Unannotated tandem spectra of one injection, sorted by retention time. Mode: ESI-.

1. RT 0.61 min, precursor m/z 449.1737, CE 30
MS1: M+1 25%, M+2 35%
Dominant, over 25%: 116.022, 200.457, 219.281, 278.290, 398.121

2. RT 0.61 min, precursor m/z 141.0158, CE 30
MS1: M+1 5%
Dominant, over 25%: 70.114, 99.813, 116.716, 130.180, 141.019

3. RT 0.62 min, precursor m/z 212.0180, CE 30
Dominant, over 25%: 92.049, 141.000, 146.096, 148.112
Intermediate, 5 to 25%: 134.027, 136.043, 156.012

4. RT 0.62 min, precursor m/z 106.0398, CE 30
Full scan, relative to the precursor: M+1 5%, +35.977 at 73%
Dominant, over 25%: 106.040
Minor, up to 5%: 77.276, 81.877

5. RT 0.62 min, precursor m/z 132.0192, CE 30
Dominant, over 25%: 88.039, 115.003
Intermediate, 5 to 25%: 71.013, 77.013, 91.029, 114.019, 132.019

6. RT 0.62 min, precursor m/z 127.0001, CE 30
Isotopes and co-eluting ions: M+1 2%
Dominant, over 25%: 72.958, 75.061

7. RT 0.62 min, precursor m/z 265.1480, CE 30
Dominant, over 25%: 96.959, 265.148
Intermediate, 5 to 25%: 207.139
Minor, up to 5%: 78.955, 79.013, 199.127, 252.732

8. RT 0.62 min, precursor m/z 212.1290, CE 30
Dominant, over 25%: 92.049, 141.001, 146.096, 148.112
Intermediate, 5 to 25%: 136.043, 156.011

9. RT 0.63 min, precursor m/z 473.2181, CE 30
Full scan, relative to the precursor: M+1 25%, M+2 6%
Dominant, over 25%: 88.556, 113.476, 161.687, 217.682, 220.194, 233.134, 304.628

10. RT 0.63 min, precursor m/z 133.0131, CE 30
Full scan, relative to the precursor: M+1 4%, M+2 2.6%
Dominant, over 25%: 71.012, 115.002, 133.013
Intermediate, 5 to 25%: 72.992
Minor, up to 5%: 78.905, 89.023

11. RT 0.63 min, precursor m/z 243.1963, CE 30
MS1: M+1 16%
Dominant, over 25%: 243.197
Minor, up to 5%: 99.379, 107.191, 166.415, 220.725, 234.462

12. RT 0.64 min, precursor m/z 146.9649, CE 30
Dominant, over 25%: 78.915, 89.907, 102.055, 103.059, 114.152

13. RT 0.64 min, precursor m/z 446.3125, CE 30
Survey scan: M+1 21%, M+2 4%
Dominant, over 25%: 243.196
Intermediate, 5 to 25%: 239.984
Minor, up to 5%: 165.054, 168.029, 250.185, 253.740, 291.961, 425.799

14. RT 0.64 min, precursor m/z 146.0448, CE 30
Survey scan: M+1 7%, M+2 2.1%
Dominant, over 25%: 102.055, 128.034, 146.045

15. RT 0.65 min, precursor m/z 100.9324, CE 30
Dominant, over 25%: 99.925, 100.932
Minor, up to 5%: 100.967, 101.024

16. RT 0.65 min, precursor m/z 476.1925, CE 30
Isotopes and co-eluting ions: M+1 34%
Dominant, over 25%: 150.063, 192.215, 199.716, 220.716, 220.736

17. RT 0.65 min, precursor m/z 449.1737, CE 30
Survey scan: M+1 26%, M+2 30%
Dominant, over 25%: 217.985
Intermediate, 5 to 25%: 168.104, 172.031, 235.224, 309.295, 312.793

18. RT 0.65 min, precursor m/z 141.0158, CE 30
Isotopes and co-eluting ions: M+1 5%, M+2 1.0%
Dominant, over 25%: 75.609, 87.498, 89.106, 117.315, 127.324, 141.019

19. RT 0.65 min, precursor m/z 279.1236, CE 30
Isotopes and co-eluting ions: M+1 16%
Dominant, over 25%: 85.028, 97.028
Intermediate, 5 to 25%: 71.012, 96.959, 115.039, 163.076
Minor, up to 5%: 79.017, 87.044, 133.065, 191.070

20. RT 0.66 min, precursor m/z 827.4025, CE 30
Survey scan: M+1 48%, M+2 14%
Dominant, over 25%: 85.028, 97.028, 133.065, 279.124
Intermediate, 5 to 25%: 71.013, 115.039, 145.050, 219.102
Minor, up to 5%: 87.044, 189.091

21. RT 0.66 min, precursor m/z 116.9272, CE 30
Dominant, over 25%: 116.927
Intermediate, 5 to 25%: 99.925
Minor, up to 5%: 73.028, 90.008

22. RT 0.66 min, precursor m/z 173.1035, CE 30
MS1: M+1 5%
Dominant, over 25%: 131.081
Intermediate, 5 to 25%: 173.104
Minor, up to 5%: 156.077

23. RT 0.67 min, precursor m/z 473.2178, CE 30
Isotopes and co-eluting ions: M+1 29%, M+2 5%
Dominant, over 25%: 217.783, 332.047, 407.638
Intermediate, 5 to 25%: 72.388, 88.199, 409.632

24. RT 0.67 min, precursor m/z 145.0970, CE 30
Dominant, over 25%: 145.097
Intermediate, 5 to 25%: 127.050, 128.034
Minor, up to 5%: 85.028, 101.071, 102.055, 109.039

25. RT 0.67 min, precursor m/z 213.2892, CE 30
Dominant, over 25%: 147.100, 149.116
Intermediate, 5 to 25%: 92.049, 93.053, 136.043, 137.046, 141.000, 142.004, 148.112, 157.015

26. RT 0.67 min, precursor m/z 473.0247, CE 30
Dominant, over 25%: 213.284, 213.309
Intermediate, 5 to 25%: 84.072, 109.000, 133.272, 186.273, 223.058

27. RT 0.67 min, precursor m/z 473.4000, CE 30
Dominant, over 25%: 213.502, 213.527
Intermediate, 5 to 25%: 100.849, 108.666, 156.754, 211.722, 224.543

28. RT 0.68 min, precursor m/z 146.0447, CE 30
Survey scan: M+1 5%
Dominant, over 25%: 102.055, 128.034
Intermediate, 5 to 25%: 146.045
Minor, up to 5%: 123.150, 129.929

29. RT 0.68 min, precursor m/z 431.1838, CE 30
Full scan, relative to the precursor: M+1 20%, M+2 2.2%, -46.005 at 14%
Dominant, over 25%: 355.168, 385.179, 431.185
Intermediate, 5 to 25%: 149.962, 311.169, 312.173, 349.124

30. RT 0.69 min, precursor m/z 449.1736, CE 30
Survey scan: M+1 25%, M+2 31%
Dominant, over 25%: 92.899, 121.857, 160.807, 304.243

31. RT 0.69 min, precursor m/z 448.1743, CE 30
Dominant, over 25%: 215.137, 311.169
Intermediate, 5 to 25%: 96.065, 222.976, 281.163, 295.862

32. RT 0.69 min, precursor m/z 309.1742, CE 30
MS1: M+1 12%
Dominant, over 25%: 309.174
Intermediate, 5 to 25%: 96.959

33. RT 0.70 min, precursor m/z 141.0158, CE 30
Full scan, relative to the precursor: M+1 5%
Dominant, over 25%: 77.785, 109.434, 141.020

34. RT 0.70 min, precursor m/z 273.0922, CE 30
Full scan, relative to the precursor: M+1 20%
Dominant, over 25%: 93.033, 273.092

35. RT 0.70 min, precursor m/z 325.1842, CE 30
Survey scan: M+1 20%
Dominant, over 25%: 325.184
Minor, up to 5%: 183.011

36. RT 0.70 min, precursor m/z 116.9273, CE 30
Dominant, over 25%: 116.927
Intermediate, 5 to 25%: 99.924
Minor, up to 5%: 73.028, 90.008

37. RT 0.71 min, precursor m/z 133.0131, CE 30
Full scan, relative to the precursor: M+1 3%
Dominant, over 25%: 71.013, 115.002, 133.013
Intermediate, 5 to 25%: 89.023
Minor, up to 5%: 72.992

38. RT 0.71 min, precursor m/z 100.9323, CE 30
Dominant, over 25%: 100.932
Minor, up to 5%: 79.765

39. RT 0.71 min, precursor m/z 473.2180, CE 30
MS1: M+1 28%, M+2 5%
Dominant, over 25%: 215.921, 239.944
Intermediate, 5 to 25%: 101.077, 149.024, 318.688

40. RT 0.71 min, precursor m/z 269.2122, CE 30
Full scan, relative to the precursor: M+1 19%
Dominant, over 25%: 269.212, 269.248
Minor, up to 5%: 269.135, 269.280

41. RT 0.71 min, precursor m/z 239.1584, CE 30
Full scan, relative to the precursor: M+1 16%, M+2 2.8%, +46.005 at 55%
Dominant, over 25%: 239.159
Minor, up to 5%: 137.111, 154.061, 223.027

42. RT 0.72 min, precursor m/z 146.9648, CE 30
Dominant, over 25%: 72.542, 78.539

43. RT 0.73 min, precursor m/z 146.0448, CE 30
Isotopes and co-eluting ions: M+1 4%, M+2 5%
Dominant, over 25%: 102.055, 128.034
Intermediate, 5 to 25%: 146.045

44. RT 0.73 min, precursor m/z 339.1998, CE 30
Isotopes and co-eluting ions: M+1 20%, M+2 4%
Dominant, over 25%: 339.200
Minor, up to 5%: 183.011, 271.229

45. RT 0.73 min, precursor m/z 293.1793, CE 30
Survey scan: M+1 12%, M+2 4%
Dominant, over 25%: 96.959, 293.179
Minor, up to 5%: 220.146, 221.154, 236.105

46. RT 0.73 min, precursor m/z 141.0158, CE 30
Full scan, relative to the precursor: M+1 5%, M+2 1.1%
Dominant, over 25%: 127.133, 141.020
Intermediate, 5 to 25%: 75.913, 103.089, 114.979

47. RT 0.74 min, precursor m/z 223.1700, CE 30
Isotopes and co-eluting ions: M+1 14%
Dominant, over 25%: 223.170
Intermediate, 5 to 25%: 213.189
Minor, up to 5%: 116.971, 141.016, 183.168, 205.159

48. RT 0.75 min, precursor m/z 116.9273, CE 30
Dominant, over 25%: 116.927
Intermediate, 5 to 25%: 99.925
Minor, up to 5%: 73.028, 90.008

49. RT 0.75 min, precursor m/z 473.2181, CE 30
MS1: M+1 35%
Dominant, over 25%: 82.081, 89.872, 112.062, 166.210

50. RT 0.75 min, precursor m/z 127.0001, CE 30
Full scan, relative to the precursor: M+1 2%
Dominant, over 25%: 108.444, 119.542

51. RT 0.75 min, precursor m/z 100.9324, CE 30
Dominant, over 25%: 99.925, 100.932
Intermediate, 5 to 25%: 100.925
Minor, up to 5%: 100.966

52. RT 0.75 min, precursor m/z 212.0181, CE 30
Dominant, over 25%: 92.049, 141.001, 146.096, 148.112
Intermediate, 5 to 25%: 134.027, 136.043, 156.011

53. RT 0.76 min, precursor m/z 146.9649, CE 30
Dominant, over 25%: 85.036, 99.634, 109.050, 125.645

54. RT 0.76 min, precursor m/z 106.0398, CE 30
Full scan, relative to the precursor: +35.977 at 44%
Dominant, over 25%: 106.040

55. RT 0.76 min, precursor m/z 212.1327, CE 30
Dominant, over 25%: 92.049, 141.000, 146.096, 148.112
Intermediate, 5 to 25%: 136.043, 156.011

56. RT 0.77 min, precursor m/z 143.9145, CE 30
Dominant, over 25%: 99.925
Intermediate, 5 to 25%: 143.914
Minor, up to 5%: 80.996, 117.008

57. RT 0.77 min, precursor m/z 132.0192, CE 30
Dominant, over 25%: 88.039
Intermediate, 5 to 25%: 71.012, 77.013, 84.999, 91.029, 115.003

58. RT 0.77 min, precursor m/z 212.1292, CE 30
Dominant, over 25%: 92.049, 141.000, 146.097, 148.112
Intermediate, 5 to 25%: 136.043, 156.011
Minor, up to 5%: 134.027

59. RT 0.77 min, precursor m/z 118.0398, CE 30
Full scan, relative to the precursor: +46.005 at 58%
Dominant, over 25%: 91.029, 100.925, 118.038
Intermediate, 5 to 25%: 91.074

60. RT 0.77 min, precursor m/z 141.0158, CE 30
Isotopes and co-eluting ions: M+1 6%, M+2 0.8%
Dominant, over 25%: 141.019, 141.046

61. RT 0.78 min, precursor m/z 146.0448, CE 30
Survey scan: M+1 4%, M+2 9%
Dominant, over 25%: 102.055, 128.034, 146.045
Minor, up to 5%: 119.023

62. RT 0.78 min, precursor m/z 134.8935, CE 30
Dominant, over 25%: 134.894
Minor, up to 5%: 75.008, 79.936

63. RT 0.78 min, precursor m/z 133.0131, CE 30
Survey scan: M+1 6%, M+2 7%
Dominant, over 25%: 71.013, 115.002, 133.013
Intermediate, 5 to 25%: 72.992

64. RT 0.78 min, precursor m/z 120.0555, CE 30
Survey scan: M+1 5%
Dominant, over 25%: 120.055
Intermediate, 5 to 25%: 79.029
Minor, up to 5%: 117.849

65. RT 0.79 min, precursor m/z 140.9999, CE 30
Dominant, over 25%: 130.537, 138.931

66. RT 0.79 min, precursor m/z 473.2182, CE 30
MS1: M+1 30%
Dominant, over 25%: 81.997, 286.310, 322.880

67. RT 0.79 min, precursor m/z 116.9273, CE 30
Dominant, over 25%: 116.927
Intermediate, 5 to 25%: 99.925
Minor, up to 5%: 73.028, 90.008

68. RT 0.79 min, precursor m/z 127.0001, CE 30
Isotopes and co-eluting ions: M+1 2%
Dominant, over 25%: 77.502, 90.638, 90.885, 97.777, 115.853

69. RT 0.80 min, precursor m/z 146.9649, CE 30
Dominant, over 25%: 98.115, 104.040, 114.435

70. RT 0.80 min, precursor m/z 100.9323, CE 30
Dominant, over 25%: 100.933
Minor, up to 5%: 72.165, 73.741

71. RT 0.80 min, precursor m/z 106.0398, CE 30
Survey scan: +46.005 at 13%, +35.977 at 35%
Dominant, over 25%: 106.040
Minor, up to 5%: 79.592

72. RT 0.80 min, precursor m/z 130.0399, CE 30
Dominant, over 25%: 89.013, 130.040
Intermediate, 5 to 25%: 76.111

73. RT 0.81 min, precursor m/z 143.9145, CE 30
Dominant, over 25%: 99.925
Intermediate, 5 to 25%: 143.914
Minor, up to 5%: 72.891

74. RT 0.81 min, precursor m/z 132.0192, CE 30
Dominant, over 25%: 88.039, 115.002
Intermediate, 5 to 25%: 71.013, 77.013, 91.029

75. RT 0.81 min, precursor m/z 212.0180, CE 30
Dominant, over 25%: 92.049, 141.000, 146.097, 148.112
Intermediate, 5 to 25%: 136.043, 156.012

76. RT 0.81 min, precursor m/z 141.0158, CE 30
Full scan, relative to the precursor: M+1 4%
Dominant, over 25%: 141.020
Intermediate, 5 to 25%: 124.007

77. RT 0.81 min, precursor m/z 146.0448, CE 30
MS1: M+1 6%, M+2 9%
Dominant, over 25%: 102.055, 128.034, 146.045
Minor, up to 5%: 119.025

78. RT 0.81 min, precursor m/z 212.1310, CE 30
Dominant, over 25%: 92.049, 141.000, 146.096, 148.112
Intermediate, 5 to 25%: 136.043, 156.011

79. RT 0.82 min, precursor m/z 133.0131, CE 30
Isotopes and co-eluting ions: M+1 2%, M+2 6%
Dominant, over 25%: 71.012, 115.002, 133.013
Intermediate, 5 to 25%: 72.992

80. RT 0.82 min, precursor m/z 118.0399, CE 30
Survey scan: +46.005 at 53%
Dominant, over 25%: 91.029, 100.925, 118.040

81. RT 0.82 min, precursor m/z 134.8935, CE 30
Dominant, over 25%: 134.894
Minor, up to 5%: 73.934, 75.008, 90.093

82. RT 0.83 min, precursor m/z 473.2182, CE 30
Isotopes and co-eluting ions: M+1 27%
Dominant, over 25%: 138.165, 219.191, 341.956, 366.909, 433.901

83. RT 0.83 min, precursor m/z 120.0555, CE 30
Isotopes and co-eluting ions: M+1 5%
Dominant, over 25%: 120.055
Intermediate, 5 to 25%: 84.767, 98.785

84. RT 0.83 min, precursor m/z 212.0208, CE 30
Dominant, over 25%: 92.049, 141.000, 146.097, 148.112
Intermediate, 5 to 25%: 136.043, 156.012

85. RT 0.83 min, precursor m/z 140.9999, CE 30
Dominant, over 25%: 74.733, 80.165, 85.991

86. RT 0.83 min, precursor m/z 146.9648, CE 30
Dominant, over 25%: 98.333, 103.058, 138.342

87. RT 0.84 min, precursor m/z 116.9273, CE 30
Dominant, over 25%: 116.927
Intermediate, 5 to 25%: 99.925
Minor, up to 5%: 73.028, 90.008

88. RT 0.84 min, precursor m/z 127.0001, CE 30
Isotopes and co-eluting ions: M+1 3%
Dominant, over 25%: 75.091, 77.070, 82.057, 93.053, 105.129, 107.978, 118.100

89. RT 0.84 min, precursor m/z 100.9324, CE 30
Dominant, over 25%: 100.932
Minor, up to 5%: 71.769, 91.841, 95.663

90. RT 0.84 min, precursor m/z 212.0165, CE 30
Dominant, over 25%: 92.049, 141.000, 146.097, 148.112
Intermediate, 5 to 25%: 134.027, 136.043, 156.012

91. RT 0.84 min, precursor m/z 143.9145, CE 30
Dominant, over 25%: 99.924
Intermediate, 5 to 25%: 143.914
Minor, up to 5%: 74.876, 91.028

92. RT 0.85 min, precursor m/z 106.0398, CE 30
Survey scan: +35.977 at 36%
Dominant, over 25%: 106.040
Minor, up to 5%: 84.371, 102.163

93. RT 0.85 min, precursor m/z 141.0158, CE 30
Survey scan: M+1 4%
Dominant, over 25%: 141.019, 141.045

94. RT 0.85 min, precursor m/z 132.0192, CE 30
Dominant, over 25%: 77.013, 88.039, 91.029
Intermediate, 5 to 25%: 115.003, 132.019

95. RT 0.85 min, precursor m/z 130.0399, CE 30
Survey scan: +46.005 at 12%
Dominant, over 25%: 130.040
Intermediate, 5 to 25%: 75.810, 89.013, 107.746

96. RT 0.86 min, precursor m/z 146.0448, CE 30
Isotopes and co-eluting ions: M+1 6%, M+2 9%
Dominant, over 25%: 102.055, 128.034
Intermediate, 5 to 25%: 146.045

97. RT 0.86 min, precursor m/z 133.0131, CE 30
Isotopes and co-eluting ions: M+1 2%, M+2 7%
Dominant, over 25%: 71.013, 115.003, 133.013
Intermediate, 5 to 25%: 70.016, 72.992, 91.028

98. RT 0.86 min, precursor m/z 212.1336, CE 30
Dominant, over 25%: 92.049, 141.000, 146.096, 148.112
Intermediate, 5 to 25%: 134.027, 136.043, 156.011

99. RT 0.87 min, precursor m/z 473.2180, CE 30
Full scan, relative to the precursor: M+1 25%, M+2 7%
Dominant, over 25%: 162.467, 217.580
Intermediate, 5 to 25%: 75.778

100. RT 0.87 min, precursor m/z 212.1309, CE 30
Dominant, over 25%: 92.049, 141.000, 146.097, 148.112
Intermediate, 5 to 25%: 136.043, 156.012

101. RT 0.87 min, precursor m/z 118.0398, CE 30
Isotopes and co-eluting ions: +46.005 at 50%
Dominant, over 25%: 91.029, 100.925, 118.040
Intermediate, 5 to 25%: 77.952

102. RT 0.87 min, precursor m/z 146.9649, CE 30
Dominant, over 25%: 71.029, 82.021, 87.867, 93.037, 106.096

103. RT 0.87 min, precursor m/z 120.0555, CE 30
Dominant, over 25%: 120.056
Intermediate, 5 to 25%: 87.946

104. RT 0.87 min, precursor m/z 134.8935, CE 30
Dominant, over 25%: 134.894
Minor, up to 5%: 72.665, 79.776, 94.323

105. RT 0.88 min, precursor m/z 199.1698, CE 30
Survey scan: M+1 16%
Dominant, over 25%: 199.170
Minor, up to 5%: 92.927, 96.968, 104.988

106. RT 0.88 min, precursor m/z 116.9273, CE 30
Dominant, over 25%: 116.927
Intermediate, 5 to 25%: 99.925
Minor, up to 5%: 73.028, 90.009

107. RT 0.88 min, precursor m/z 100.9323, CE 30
Dominant, over 25%: 99.925, 100.932
Intermediate, 5 to 25%: 100.925
Minor, up to 5%: 100.967

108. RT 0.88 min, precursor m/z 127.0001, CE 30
Dominant, over 25%: 91.749

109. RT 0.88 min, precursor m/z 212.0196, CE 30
Dominant, over 25%: 92.049, 141.000, 146.096, 148.112
Intermediate, 5 to 25%: 136.043, 156.012

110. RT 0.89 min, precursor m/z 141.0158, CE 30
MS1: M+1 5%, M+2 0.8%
Dominant, over 25%: 122.460, 141.020

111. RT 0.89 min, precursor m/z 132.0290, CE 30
Dominant, over 25%: 77.013, 88.039, 132.029
Intermediate, 5 to 25%: 91.029, 115.003

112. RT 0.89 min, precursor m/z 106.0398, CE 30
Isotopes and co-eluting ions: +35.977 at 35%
Dominant, over 25%: 106.040
Minor, up to 5%: 76.011, 79.029

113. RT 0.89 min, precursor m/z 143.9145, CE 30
Dominant, over 25%: 99.925
Intermediate, 5 to 25%: 143.915
Minor, up to 5%: 128.111

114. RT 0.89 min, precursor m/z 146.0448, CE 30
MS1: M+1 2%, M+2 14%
Dominant, over 25%: 102.055, 128.034, 146.045

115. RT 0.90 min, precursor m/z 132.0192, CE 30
Dominant, over 25%: 77.013, 88.039
Intermediate, 5 to 25%: 91.029, 115.002

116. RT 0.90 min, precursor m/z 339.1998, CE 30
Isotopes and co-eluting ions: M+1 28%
Dominant, over 25%: 339.200
Minor, up to 5%: 174.992, 183.012

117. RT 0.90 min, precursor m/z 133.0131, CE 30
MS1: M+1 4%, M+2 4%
Dominant, over 25%: 71.013, 115.002, 133.013
Intermediate, 5 to 25%: 72.992, 89.024, 92.068, 97.892

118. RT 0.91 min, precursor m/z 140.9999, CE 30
Dominant, over 25%: 70.950, 114.009

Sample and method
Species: Homo sapiens
Acquired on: Thermo Q Exactive HF hybrid Orbitrap
Preparation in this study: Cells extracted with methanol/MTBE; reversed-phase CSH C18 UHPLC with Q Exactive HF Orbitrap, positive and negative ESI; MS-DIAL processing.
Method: reversed phase C18, negative mode
Mass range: lowmz
Material: iPSC-derived cardiomyocytes
Genotype: HADHA mutant
Time: 12 days
Treatment: fatty acid supplementation
Dataset: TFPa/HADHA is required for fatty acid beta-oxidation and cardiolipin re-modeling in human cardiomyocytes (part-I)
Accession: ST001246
